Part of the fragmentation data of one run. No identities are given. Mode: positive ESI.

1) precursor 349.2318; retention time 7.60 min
strong (>30%): 159.0636 172.0713 173.0805
medium (5-30%): 53.0759 91.0524 121.0120 159.1025 198.0903 246.8792 296.1875

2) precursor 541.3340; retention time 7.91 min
strong (>30%): 211.1321 357.1845 371.1972 395.2772 541.3373
medium (5-30%): 225.1443 260.1584 293.1920 301.1358 396.2779

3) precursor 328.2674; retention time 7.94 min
strong (>30%): 328.2634
medium (5-30%): 93.0670 109.0976 155.0375 157.0040 159.0672 172.0775 175.0682 184.0750 189.1652

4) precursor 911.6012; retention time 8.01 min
strong (>30%): 553.3353 554.3375
medium (5-30%): 162.0705 197.1543 339.3002 408.2598 555.3373 578.5376 909.3599
weak (<5%): 334.1026

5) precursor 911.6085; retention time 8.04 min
strong (>30%): 553.3315 577.5154
medium (5-30%): 162.0716 171.1478 382.2631 452.2392 554.3308 555.3346 577.6335 578.5197

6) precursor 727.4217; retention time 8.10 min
strong (>30%): 435.3068 727.4218
medium (5-30%): 199.1672 315.1049 349.2353 385.2231 401.2603 435.4046 531.2748 581.3616

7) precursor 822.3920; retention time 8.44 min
strong (>30%): 184.0708 822.3976
medium (5-30%): 86.0915 118.0831 164.9207 285.0631 436.2180 519.2903 819.6048 820.3936

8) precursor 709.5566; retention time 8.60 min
strong (>30%): 351.2513 353.2623 379.2830
medium (5-30%): 225.1275 349.2593 351.2955 352.2563 377.2959 380.2825 381.2374

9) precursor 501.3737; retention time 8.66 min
strong (>30%): 501.3740
medium (5-30%): 102.0652 140.0756 142.9368 153.1321 192.1150 221.1426 331.2629 333.3210 392.9933

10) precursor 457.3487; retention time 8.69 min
strong (>30%): 457.3532
medium (5-30%): 162.0680 172.9703 189.1761 247.1302 270.0927 294.1022 299.9811 310.3040 419.3360

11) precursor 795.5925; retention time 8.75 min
strong (>30%): 409.2921 410.2953
medium (5-30%): 184.0750 265.2563 407.2727 409.3506 411.3014
weak (<5%): 374.2681 387.3008 677.6406

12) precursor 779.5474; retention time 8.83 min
strong (>30%): 779.5504
medium (5-30%): 221.1311 263.2368 288.1968 301.1352 379.2930 387.2617 389.3024 403.2424 451.3097

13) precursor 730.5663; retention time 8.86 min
strong (>30%): 133.0835 184.0729
medium (5-30%): 166.1269 175.0943 241.2192 361.2769 391.3176 420.3328 464.7444 730.5583

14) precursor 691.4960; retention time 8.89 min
strong (>30%): 691.4897
medium (5-30%): 178.1192 284.2190 325.2209 325.2675 391.0661 391.2823 405.2920 551.5043 614.1836

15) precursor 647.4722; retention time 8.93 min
strong (>30%): 647.4703
medium (5-30%): 89.0569 189.1404 264.2700 296.1578 307.2231 321.2433 333.2768 335.2529 370.1993

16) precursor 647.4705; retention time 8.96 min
strong (>30%): 647.4715
medium (5-30%): 80.9471 95.0796 307.2260 319.2538 335.2196 335.3116 339.2922 351.2331 378.2739

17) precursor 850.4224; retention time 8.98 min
strong (>30%): 848.4229 850.4281
medium (5-30%): 141.0749 184.0771 239.1023 239.2468 391.3243 823.5821 846.3912 847.4288

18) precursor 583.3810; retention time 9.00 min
strong (>30%): 239.1595 583.3803
medium (5-30%): 109.0743 240.1649 267.1960 385.2224 426.2627 437.3278 438.3221 439.3409

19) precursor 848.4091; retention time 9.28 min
strong (>30%): 848.4067
medium (5-30%): 134.0875 184.0692 231.1955 237.1483 484.8177 508.6061 661.6113 793.4966 846.4114

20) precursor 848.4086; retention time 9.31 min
strong (>30%): 89.0586 184.0717 848.4113
medium (5-30%): 117.0909 164.8556 183.0282 186.0716 349.1500 457.2788 517.4081

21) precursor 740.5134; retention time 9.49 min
strong (>30%): 164.0055 598.4932
medium (5-30%): 120.9636 261.1616 575.4884 599.5043 603.5350 695.4603 738.4990 740.5244

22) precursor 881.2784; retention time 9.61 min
strong (>30%): 471.1058 472.1099 473.1038
medium (5-30%): 116.0573 184.0759 305.9785 474.1063 475.1014 477.1020 878.4547

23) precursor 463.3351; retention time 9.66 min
strong (>30%): 85.0983 95.0815 123.0808 183.0926 185.0884 242.2814 268.1775 300.0868 359.2879 365.8967

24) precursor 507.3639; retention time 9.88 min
strong (>30%): 95.0816 254.2842 257.3039 282.3219 459.3413 492.5540 493.5818 505.3387 505.3528 507.3685

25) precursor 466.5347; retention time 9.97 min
strong (>30%): 466.5330
medium (5-30%): 99.0634 184.0736 213.0365 283.2545 317.2440 326.3001 347.9077 356.3150 389.2519

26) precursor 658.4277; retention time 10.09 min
strong (>30%): 658.4285
medium (5-30%): 244.1454 249.1528 282.1447 288.1957 292.1527 403.2187 598.4039 625.0287 655.5630

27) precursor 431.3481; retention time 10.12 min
strong (>30%): 161.1376 166.1521 181.0167 211.9985 219.2047 248.2526 279.2533 283.1734 385.3818 416.2054

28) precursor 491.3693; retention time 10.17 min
strong (>30%): 57.0645 101.0720 319.2643 339.2041 358.0984 446.3672 452.3083 489.3936 489.4351 491.3633

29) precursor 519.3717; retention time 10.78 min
strong (>30%): 95.0915 124.0811 213.1120 306.1651 310.1850 347.2962 407.2420 471.3904 517.4032 517.4351

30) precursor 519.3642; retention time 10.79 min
strong (>30%): 407.2358 517.4252 519.3621
medium (5-30%): 101.0653 268.2943 270.2809 295.1210 440.8420 471.4228 472.4081

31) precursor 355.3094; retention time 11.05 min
strong (>30%): 355.3081
medium (5-30%): 93.0686 100.9476 120.0410 130.0623 155.1558 158.0799 171.0901 199.1153 231.1471

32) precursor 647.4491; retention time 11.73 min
strong (>30%): 264.2640 276.1468 535.3207 536.3316 645.4830 647.4484
medium (5-30%): 130.1578 246.8645 283.3280 643.4999

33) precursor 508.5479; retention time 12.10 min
strong (>30%): 508.5492
medium (5-30%): 254.2859 255.2911 256.2647 259.2867 282.3213 286.3058 312.3226 492.5554 493.5517

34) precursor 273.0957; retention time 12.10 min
strong (>30%): 146.0604 159.0674 175.0628 188.0676 230.1401
medium (5-30%): 148.0873 149.0777 176.0684 186.0561 215.0999

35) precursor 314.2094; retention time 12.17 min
strong (>30%): 174.0502 175.0603 188.0675 314.2074
medium (5-30%): 80.9451 105.0649 146.0559 176.0648 186.0549 187.0544

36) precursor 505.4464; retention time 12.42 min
strong (>30%): 256.2630 284.2909 503.2661
medium (5-30%): 79.0480 158.1509 206.0947 273.1345 454.2305 457.3879 491.9415

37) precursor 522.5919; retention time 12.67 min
strong (>30%): 522.5936
medium (5-30%): 224.1414 266.2801 280.2742 283.2840 310.3151 341.3531 367.2215 433.3294 464.3751

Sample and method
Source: Pseudomonas aeruginosa
Instrument: maXis
Run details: treatment: no bicarbonate (control); strain: PA14
Data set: Bicarbonate and Pseudomonas 3D
